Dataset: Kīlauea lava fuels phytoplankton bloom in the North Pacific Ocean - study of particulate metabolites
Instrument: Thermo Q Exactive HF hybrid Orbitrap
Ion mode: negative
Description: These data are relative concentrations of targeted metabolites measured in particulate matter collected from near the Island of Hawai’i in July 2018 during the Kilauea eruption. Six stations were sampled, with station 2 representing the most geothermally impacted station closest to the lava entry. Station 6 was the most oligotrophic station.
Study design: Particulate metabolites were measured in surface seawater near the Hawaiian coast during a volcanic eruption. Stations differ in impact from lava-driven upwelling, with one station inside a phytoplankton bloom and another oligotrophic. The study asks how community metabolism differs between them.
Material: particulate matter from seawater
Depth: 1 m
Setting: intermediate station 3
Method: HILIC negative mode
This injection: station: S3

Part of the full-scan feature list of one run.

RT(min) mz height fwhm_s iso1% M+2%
8.90 227.788 1.8e5 13 - -
8.90 373.873 1.3e5 22 - -
8.90 371.776 1.1e5 15 - -
8.90 278.819 1.1e5 9 - -
8.90 143.920 9.8e4 15 - -
8.92 207.899 1.5e5 23 - -
8.92 138.019 1.5e5 51 - -
8.92 84.008 9.0e4 11 - -
8.93 266.742 1.3e5 42 - -
8.93 176.904 1.0e5 14 - -
8.95 61.017 3.5e5 10 - -
8.95 60.967 2.3e5 33 - -
8.95 85.028 1.3e5 23 - -
8.96 274.823 2.2e5 25 - -
8.96 61.027 1.9e5 65 - -
8.96 276.821 1.7e5 27 - -
8.96 268.740 1.2e5 29 - -
8.98 179.867 2.7e5 24 - -
8.98 358.856 2.3e5 28 - -
8.98 78.738 1.3e5 18 - -
8.98 284.268 1.3e5 43 - -
8.98 109.005 1.0e5 11 - -
8.99 61.004 1.0e5 16 - -
8.99 141.922 9.9e4 15 - -
8.99 338.823 9.2e4 9 - -
9.01 282.712 2.8e5 34 - -
9.01 454.826 2.2e5 14 - -
9.01 373.774 1.2e5 25 - -
9.01 92.049 1.1e5 33 - -
9.01 367.649 9.5e4 17 - -
9.02 144.077 4.0e5 8 - -
9.02 139.016 3.1e5 9 - -
9.02 152.995 8.8e4 11 - -
9.04 302.682 2.2e5 41 - -
9.06 448.833 1.6e5 13 - -
9.06 80.929 1.5e5 14 - -
9.06 357.860 1.0e5 13 - -
9.07 276.719 3.8e5 29 - -
9.07 213.074 2.7e5 11 - -
9.07 356.859 2.2e5 33 - -
9.09 181.842 3.3e5 43 - -
9.10 256.879 2.1e5 48 - -
9.10 227.791 1.6e5 15 - -
9.10 293.692 1.2e5 18 - -
9.12 299.686 3.5e5 23 - -
9.12 370.648 1.5e5 15 - -
9.12 331.862 1.1e5 21 - -
9.12 160.848 9.9e4 12 - -
9.12 453.830 9.9e4 6 - -
9.12 121.099 9.2e4 10 - -
9.12 333.859 8.4e4 14 - -
9.12 195.980 6.7e4 8 - -
9.13 114.055 2.3e5 13 - -
9.13 382.623 1.6e5 16 - -
9.13 384.621 1.2e5 15 - -
9.13 306.679 1.0e5 29 - -
9.13 152.035 8.5e4 41 - -
9.15 253.884 2.8e5 30 - -
9.15 242.769 8.4e4 8 - -
9.16 107.035 2.7e5 4 - -
9.16 83.024 2.3e5 6 - -
9.16 61.036 1.7e5 93 - -
9.16 60.957 1.5e5 6 - -
9.16 109.040 1.5e5 7 - -
9.16 380.625 1.1e5 16 - -
9.16 132.056 1.0e5 8 - -
9.16 115.039 6.4e4 8 - -
9.18 216.898 1.0e5 13 - -
9.18 489.805 9.1e4 8 - -
9.18 203.903 9.1e4 10 - -
9.18 207.899 8.2e4 11 - -
9.18 231.934 6.7e4 6 - -
9.19 60.967 2.4e5 16 - -
9.19 282.085 1.4e5 10 - -
9.19 233.932 1.3e5 42 - -
9.19 346.881 8.1e4 5 - -
9.19 283.637 8.1e4 48 - -
9.21 214.080 2.2e5 45 - -
9.21 368.648 1.6e5 26 - -
9.21 227.787 1.3e5 8 - -
9.21 307.678 1.2e5 23 - -
9.21 220.894 1.1e5 15 - -
9.21 78.966 1.0e5 34 - -
9.21 259.827 9.8e4 9 - -
9.23 171.847 2.7e5 54 - -
9.24 212.872 7.5e4 5 - -
9.26 60.870 3.5e5 6 - -
9.26 198.799 6.8e4 4 - -
9.27 256.086 1.8e5 58 - -
9.27 408.840 7.2e4 11 - -
9.27 228.070 7.2e4 18 - -
9.29 61.009 1.1e5 30 - -
9.29 72.992 9.0e4 21 - -
9.30 258.783 1.4e5 9 - -
9.32 256.785 8.1e4 8 - -
9.33 60.957 1.9e5 21 - -
9.33 60.974 1.3e5 36 - -
9.33 184.007 9.6e4 14 - -
9.33 216.800 7.7e4 8 - -
9.33 117.018 6.9e4 26 - -
